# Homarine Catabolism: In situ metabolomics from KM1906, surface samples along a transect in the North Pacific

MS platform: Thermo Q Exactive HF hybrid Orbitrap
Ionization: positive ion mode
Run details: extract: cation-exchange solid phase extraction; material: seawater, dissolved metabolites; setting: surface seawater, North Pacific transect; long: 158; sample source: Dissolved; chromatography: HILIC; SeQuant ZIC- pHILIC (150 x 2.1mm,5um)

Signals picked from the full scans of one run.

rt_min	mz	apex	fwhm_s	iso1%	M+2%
2.16	521.359	4.5e4	5	-	-
2.16	165.102	4.2e4	27	-	-
2.16	150.027	3.6e4	18	-	-
2.16	127.112	3.2e4	4	-	-
2.16	304.212	2.4e4	9	-	-
2.18	113.079	4.4e4	9	-	-
2.18	136.100	4.1e4	5	-	-
2.19	244.986	9.0e4	11	-	-
2.19	215.139	4.1e4	12	-	-
2.21	245.223	8.0e4	7	-	-
2.21	129.102	4.9e4	16	-	-
2.21	303.137	3.8e4	8	-	-
2.21	288.113	3.2e4	47	-	-
2.22	172.076	7.5e4	5	-	-
2.22	142.086	7.4e4	18	-	-
2.22	265.068	7.1e4	4	-	-
2.22	177.066	5.1e4	6	-	-
2.22	127.087	4.6e4	53	-	-
2.22	163.087	3.5e4	10	-	-
2.22	119.086	3.5e4	12	-	-
2.24	264.181	9.2e4	6	-	-
2.24	139.087	9.1e4	5	-	-
2.24	166.098	9.1e4	42	-	-
2.24	183.102	9.0e4	10	-	-
2.24	116.017	8.9e4	4	-	-
2.24	271.957	8.7e4	6	-	-
2.24	137.071	8.4e4	7	-	-
2.24	246.170	7.8e4	10	-	-
2.24	195.113	7.4e4	11	-	-
2.24	98.061	7.0e4	7	-	-
2.24	216.066	6.7e4	6	-	-
2.24	197.129	6.6e4	6	-	-
2.24	243.134	6.6e4	6	-	-
2.24	169.097	6.4e4	6	-	-
2.24	181.097	6.3e4	12	-	-
2.24	228.160	6.3e4	6	-	-
2.24	136.040	6.2e4	7	-	-
2.24	276.066	6.2e4	3	-	-
2.24	265.061	6.2e4	5	-	-
2.24	201.112	6.0e4	7	-	-
2.24	238.108	6.0e4	5	-	-
2.24	251.139	6.0e4	5	-	-
2.24	218.139	6.0e4	6	-	-
2.24	225.135	5.9e4	6	-	-
2.24	225.123	5.9e4	7	-	-
2.24	248.071	5.7e4	4	-	-
2.24	213.124	5.7e4	7	-	-
2.24	220.097	5.6e4	6	-	-
2.24	217.061	5.3e4	6	-	-
2.24	167.082	5.1e4	6	-	-
2.24	210.113	5.0e4	7	-	-
2.24	254.139	5.0e4	4	-	-
2.24	209.129	5.0e4	6	-	-
2.24	159.102	4.8e4	4	-	-
2.24	262.201	4.6e4	7	-	-
2.24	252.123	4.5e4	7	-	-
2.24	237.123	4.5e4	7	-	-
2.24	96.056	4.3e4	14	-	-
2.24	193.097	4.2e4	7	-	-
2.24	274.165	4.0e4	6	-	-
2.24	234.113	3.8e4	5	-	-
2.24	266.139	3.8e4	7	-	-
2.24	244.118	3.7e4	6	-	-
2.24	306.181	3.6e4	6	-	-
2.24	230.970	3.6e4	10	-	-
2.24	254.046	3.6e4	6	-	-
2.24	140.082	3.4e4	14	-	-
2.24	120.081	3.2e4	7	-	-
2.24	122.060	2.9e4	16	-	-
2.24	75.094	2.8e4	42	-	-
2.24	332.186	2.8e4	37	-	-
2.24	84.081	2.6e4	69	-	-
2.25	242.045	9.2e4	4	-	-
2.25	230.248	9.2e4	14	-	-
2.25	211.144	9.1e4	4	-	-
2.25	154.086	9.1e4	5	-	-
2.25	141.091	8.9e4	5	-	-
2.25	133.086	8.8e4	5	-	-
2.25	198.113	8.5e4	7	-	-
2.25	212.128	8.4e4	5	-	-
2.25	173.129	8.1e4	7	-	-
2.25	202.050	7.9e4	3	-	-
2.25	187.097	7.8e4	4	-	-
2.25	196.097	7.3e4	5	-	-
2.25	184.097	7.3e4	6	-	-
2.25	192.102	7.2e4	4	-	-
2.25	123.081	7.2e4	5	-	-
2.25	242.139	7.0e4	5	-	-
2.25	182.118	6.9e4	7	-	-
2.25	216.123	6.9e4	6	-	-
2.25	101.080	6.8e4	7	-	-
2.25	172.058	6.8e4	6	-	-
2.25	228.123	6.7e4	6	-	-
2.25	256.155	6.5e4	5	-	-
2.25	238.144	6.5e4	4	-	-
2.25	256.166	6.5e4	5	-	-
2.25	220.154	6.5e4	5	-	-
2.25	236.092	6.5e4	5	-	-
2.25	187.087	6.3e4	7	-	-
2.25	149.071	6.3e4	4	-	-
2.25	180.066	5.9e4	4	-	-
2.25	211.108	5.2e4	12	-	-
2.25	249.066	5.2e4	7	-	-
2.25	204.066	4.8e4	5	-	-
2.25	268.155	4.8e4	6	-	-
2.25	128.071	4.6e4	7	-	-
2.25	160.097	4.5e4	7	-	-
2.25	249.124	4.5e4	5	-	-
2.25	164.107	4.4e4	24	-	-
2.25	213.113	4.4e4	18	-	-
2.25	240.123	4.3e4	10	-	-
2.25	127.076	4.2e4	9	-	-
2.25	272.150	4.2e4	12	-	-
2.25	202.108	4.2e4	7	-	-
2.25	315.158	4.1e4	8	-	-
2.25	105.034	4.1e4	7	-	-
2.25	178.086	3.8e4	12	-	-
2.25	421.093	3.8e4	5	-	-
2.25	264.123	3.8e4	12	-	-
2.25	246.134	3.8e4	7	-	-
2.25	141.102	3.7e4	16	-	-
2.25	106.066	3.7e4	8	-	-
2.25	133.105	3.7e4	26	-	-
2.25	81.071	3.6e4	8	-	-
2.25	147.081	3.2e4	38	-	-
2.25	82.066	3.2e4	11	-	-
2.25	157.097	3.1e4	20	-	-
2.25	236.128	3.0e4	9	-	-
2.25	159.031	2.8e4	92	-	-
2.25	112.087	2.7e4	30	-	-
2.27	202.144	8.7e4	6	-	-
2.27	315.301	6.0e4	13	-	-
2.27	252.144	5.1e4	6	-	-
2.27	176.071	4.6e4	6	-	-
2.27	191.111	4.1e4	11	-	-
2.27	138.085	3.9e4	11	-	-
2.30	189.066	7.0e4	18	-	-
2.30	107.061	3.6e4	17	-	-
2.30	271.077	2.9e4	14	-	-
2.30	85.052	2.4e4	17	-	-
2.30	157.170	2.3e4	54	-	-
2.30	239.128	2.1e4	13	-	-
2.30	90.111	1.8e4	15	-	-
2.32	139.018	6.4e4	33	-	-
2.32	169.076	5.0e4	7	-	-
2.32	97.992	4.4e4	10	-	-
2.32	111.067	2.7e4	52	-	-
2.32	123.041	2.7e4	14	-	-
2.32	164.067	2.2e4	17	-	-
2.32	126.066	2.1e4	6	-	-
2.33	250.051	3.4e4	16	-	-
2.33	243.055	3.1e4	29	-	-
2.33	137.107	2.5e4	18	-	-
2.35	111.056	6.6e4	24	-	-
2.35	120.056	5.3e4	18	-	-
2.35	142.004	2.1e4	112	-	-
2.35	156.991	2.0e4	36	-	-
2.36	171.065	3.4e4	12	-	-
2.36	218.937	2.8e4	8	-	-
2.36	174.074	2.7e4	25	-	-
2.36	88.096	2.4e4	33	-	-
2.36	184.038	2.4e4	15	-	-
2.36	230.175	1.9e4	20	-	-
2.38	288.123	4.3e4	14	-	-
2.38	91.051	2.8e4	106	-	-
2.38	168.946	2.6e4	19	-	-
2.38	144.081	2.3e4	23	-	-
2.38	117.066	2.0e4	36	-	-
2.38	162.985	1.9e4	8	-	-
2.39	144.928	4.1e4	18	-	-
2.39	199.050	3.9e4	32	-	-
2.39	150.027	2.6e4	50	-	-
2.39	172.076	1.6e4	20	-	-
2.41	235.081	3.8e4	14	-	-
2.41	109.076	3.4e4	35	-	-
2.41	124.040	2.8e4	20	-	-
2.41	212.033	2.7e4	24	-	-
2.41	234.918	2.5e4	19	-	-
2.41	166.975	1.5e4	15	-	-
2.42	62.983	9.2e4	36	-	-
2.42	230.085	2.8e4	17	-	-
2.42	226.054	2.1e4	8	-	-
2.42	125.060	1.6e4	6	-	-
2.42	146.081	1.5e4	14	-	-
2.44	223.957	3.6e4	13	-	-
2.44	256.059	2.2e4	15	-	-
2.44	148.039	1.5e4	20	-	-
2.47	141.114	8.4e4	4	-	-
2.47	94.029	4.2e4	19	-	-
2.50	286.117	7.1e4	125	-	-
2.50	191.164	2.3e4	19	-	-
2.50	355.935	2.0e4	37	-	-
2.50	227.201	1.8e4	9	-	-
2.50	264.181	1.7e4	10	-	-
2.50	139.087	1.7e4	14	-	-
2.50	86.084	1.5e4	8	-	-
2.50	143.082	1.5e4	8	-	-
2.52	72.045	3.1e4	17	-	-
2.52	71.050	2.0e4	20	-	-
2.52	225.124	1.8e4	19	-	-
2.52	73.066	1.7e4	26	-	-
2.53	84.058	2.8e4	79	-	-
2.53	273.254	1.6e4	11	-	-
2.55	112.112	1.9e4	20	-	-
2.55	104.037	1.6e4	19	-	-
2.55	136.062	1.5e4	15	-	-
2.56	226.051	4.4e4	18	-	-
2.56	193.102	2.1e4	39	-	-
2.56	272.980	1.9e4	12	-	-
2.58	244.002	6.3e4	14	-	-
2.58	162.033	3.7e4	13	-	-
2.58	382.961	2.5e4	16	-	-
2.58	146.071	2.3e4	6	-	-
2.58	142.098	1.7e4	14	-	-
2.58	190.061	1.6e4	13	-	-
2.59	135.055	3.9e4	19	-	-
2.59	339.088	2.2e4	69	-	-
2.59	425.267	2.0e4	21	-	-
2.59	123.117	2.0e4	31	-	-
2.59	134.090	1.9e4	29	-	-
2.61	141.114	8.3e4	12	-	-
2.61	139.058	2.8e4	42	-	-
2.61	358.235	2.6e4	46	-	-
2.61	287.953	2.1e4	9	-	-
2.61	227.307	2.0e4	19	-	-
2.61	280.176	1.8e4	16	-	-
2.61	136.102	1.5e4	12	-	-
2.61	428.277	1.5e4	16	-	-
2.63	113.079	1.6e4	11	-	-
2.63	363.088	1.5e4	6	-	-
2.63	160.023	1.5e4	19	-	-
2.64	192.096	6.6e4	47	-	-
2.64	242.968	4.1e4	21	-	-
2.64	414.063	3.4e4	14	-	-
2.64	313.177	3.0e4	36	-	-
2.64	183.169	2.7e4	134	-	-
2.64	680.481	2.1e4	24	-	-
2.64	361.253	2.0e4	31	-	-
2.64	429.113	1.7e4	11	-	-
2.66	315.191	7.3e4	45	-	-
2.66	406.037	2.4e4	11	-	-
2.66	709.516	2.1e4	19	-	-
2.66	170.154	2.0e4	9	-	-
2.67	124.097	5.1e4	17	-	-
2.67	184.061	2.9e4	32	-	-
2.67	121.040	1.9e4	16	-	-
2.67	117.139	1.7e4	16	-	-
2.69	360.248	6.6e4	46	-	-
2.69	115.051	1.6e4	29	-	-
2.69	169.086	1.6e4	14	-	-
2.69	284.295	1.5e4	5	-	-
2.69	354.994	1.5e4	16	-	-
2.70	198.066	4.7e4	47	-	-
2.70	357.099	2.2e4	35	-	-
2.70	193.134	2.0e4	9	-	-
2.70	154.134	1.6e4	13	-	-
2.70	105.034	1.4e4	6	-	-
2.72	101.080	1.9e4	32	-	-
2.72	251.985	1.7e4	19	-	-
2.72	218.212	1.5e4	11	-	-
2.73	78.956	1.5e4	10	-	-
2.75	212.165	1.8e4	13	-	-
2.75	384.146	1.7e4	15	-	-
2.75	460.270	1.6e4	66	-	-
2.76	141.114	7.2e4	9	-	-
2.76	126.128	3.1e4	34	-	-
2.76	322.910	1.8e4	5	-	-
2.76	246.243	1.7e4	7	-	-
2.76	239.128	1.7e4	12	-	-
2.76	343.154	1.5e4	7	-	-
2.78	141.139	9.1e4	275	-	-
2.78	138.066	3.2e4	73	-	-
2.80	167.082	1.8e4	33	-	-
2.80	227.201	1.7e4	6	-	-
2.81	108.045	1.5e4	18	-	-
2.83	369.135	6.5e4	169	-	-
2.83	69.045	4.9e4	17	-	-
2.83	96.056	4.0e4	14	-	-
2.83	84.056	3.5e4	28	-	-
2.83	137.035	3.5e4	19	-	-
2.83	85.052	2.8e4	17	-	-
2.83	71.050	1.9e4	6	-	-
2.83	113.046	1.5e4	8	-	-
2.84	155.045	3.8e4	21	-	-
2.84	137.057	2.0e4	13	-	-
2.84	333.043	1.7e4	13	-	-
2.84	160.133	1.6e4	29	-	-
2.86	199.054	2.0e4	11	-	-
2.86	144.081	1.9e4	28	-	-
2.87	73.040	1.9e4	17	-	-
2.89	131.076	7.9e4	20	-	-
2.89	146.071	2.0e4	16	-	-
2.90	304.249	1.8e4	4	-	-
2.90	153.057	1.6e4	19	-	-
2.92	105.045	4.0e4	46	-	-
2.92	233.186	2.8e4	33	-	-
2.92	169.097	1.8e4	26	-	-
2.92	196.097	1.6e4	7	-	-
2.94	125.096	1.9e4	40	-	-
2.94	181.097	1.8e4	9	-	-
2.94	302.306	1.5e4	34	-	-
2.95	262.144	2.4e4	26	-	-
2.95	124.112	2.3e4	119	-	-
2.95	193.095	2.1e4	16	-	-
2.95	273.254	2.1e4	160	-	-
2.95	493.328	1.9e4	126	-	-
2.97	209.013	1.8e4	39	-	-
2.97	211.200	1.5e4	4	-	-
2.98	185.165	3.6e4	105	-	-
2.98	191.013	2.3e4	20	-	-
2.98	227.304	2.0e4	22	-	-
2.98	251.985	1.8e4	47	-	-
2.98	125.082	1.7e4	74	-	-
2.98	159.113	1.5e4	22	-	-
3.00	216.066	6.8e4	24	-	-
3.00	401.887	1.7e4	22	-	-
3.00	188.071	1.7e4	6	-	-
3.00	432.238	1.5e4	27	-	-
3.01	218.212	2.3e4	60	-	-
3.01	184.038	1.9e4	60	-	-
3.01	126.066	1.9e4	53	-	-
3.01	259.022	1.8e4	14	-	-
3.01	113.079	1.6e4	8	-	-
3.01	210.113	1.6e4	33	-	-
3.03	261.121	5.0e4	133	-	-
3.03	136.076	2.3e4	21	-	-
3.03	227.300	2.1e4	23	-	-
3.03	280.046	1.7e4	11	-	-
3.03	170.154	1.7e4	13	-	-
3.03	437.346	1.6e4	32	-	-
3.03	263.042	1.6e4	29	-	-
3.03	359.205	1.5e4	7	-	-
3.03	199.108	1.5e4	28	-	-
3.04	400.888	6.2e4	138	-	-
3.04	113.060	1.7e4	19	-	-
3.04	216.160	1.7e4	39	-	-
3.04	122.072	1.5e4	7	-	-
3.04	384.146	1.5e4	7	-	-
3.06	112.087	2.5e4	36	-	-
3.06	399.891	1.8e4	31	-	-
3.06	304.176	1.8e4	20	-	-
3.06	197.021	1.7e4	17	-	-
3.06	184.133	1.5e4	7	-	-
3.07	141.114	7.5e4	14	-	-
3.07	322.910	2.4e4	28	-	-
3.07	143.082	1.5e4	6	-	-
3.09	139.050	5.6e4	27	-	-
3.09	342.108	4.9e4	245	-	-
3.09	478.865	2.3e4	33	-	-
3.09	160.023	2.0e4	36	-	-
3.09	552.871	1.6e4	17	-	-
3.09	318.301	1.6e4	57	-	-
3.09	208.935	1.5e4	9	-	-
3.11	156.150	4.1e4	81	-	-
3.11	227.201	2.0e4	15	-	-
3.11	382.877	1.7e4	62	-	-
3.11	275.278	1.6e4	26	-	-
3.11	148.035	1.6e4	15	-	-
3.12	340.268	6.4e4	270	-	-
3.12	198.113	1.7e4	50	-	-
3.15	141.114	7.6e4	16	-	-
3.15	146.081	1.7e4	14	-	-
3.15	197.129	1.5e4	6	-	-
3.17	60.058	1.7e4	52	-	-
3.17	123.117	1.7e4	43	-	-
3.17	86.084	1.7e4	9	-	-
3.17	153.102	1.7e4	7	-	-
3.18	112.112	2.2e4	32	-	-
3.18	117.066	1.7e4	32	-	-
3.18	371.327	1.7e4	35	-	-
3.18	384.146	1.7e4	13	-	-
3.18	196.081	1.6e4	17	-	-
3.18	100.040	1.5e4	17	-	-
3.18	72.045	1.5e4	25	-	-
3.20	153.066	3.7e4	25	-	-
3.20	182.081	1.7e4	30	-	-
3.20	195.077	1.7e4	9	-	-
3.20	173.081	1.7e4	26	-	-
3.21	278.903	2.3e4	9	-	-
3.21	338.056	1.9e4	32	-	-
3.21	133.064	1.7e4	21	-	-
3.23	156.044	3.0e4	33	-	-
3.23	171.055	1.9e4	28	-	-
3.23	416.374	1.8e4	39	-	-
3.23	126.075	1.5e4	9	-	-
3.23	92.098	1.5e4	12	-	-
3.25	187.127	2.8e4	115	-	-
3.25	202.108	2.3e4	68	-	-
3.26	93.105	5.4e4	20	-	-
3.26	156.991	2.0e4	16	-	-
3.28	148.051	1.8e4	18	-	-
3.28	243.207	1.7e4	15	-	-
3.28	105.070	1.6e4	19	-	-
3.28	234.170	1.5e4	46	-	-
3.29	134.081	1.7e4	21	-	-
3.31	87.056	3.4e4	37	-	-
3.31	212.165	1.9e4	20	-	-
3.31	80.949	1.6e4	8	-	-
3.31	288.253	1.6e4	7	-	-
3.32	221.941	5.8e4	18	-	-
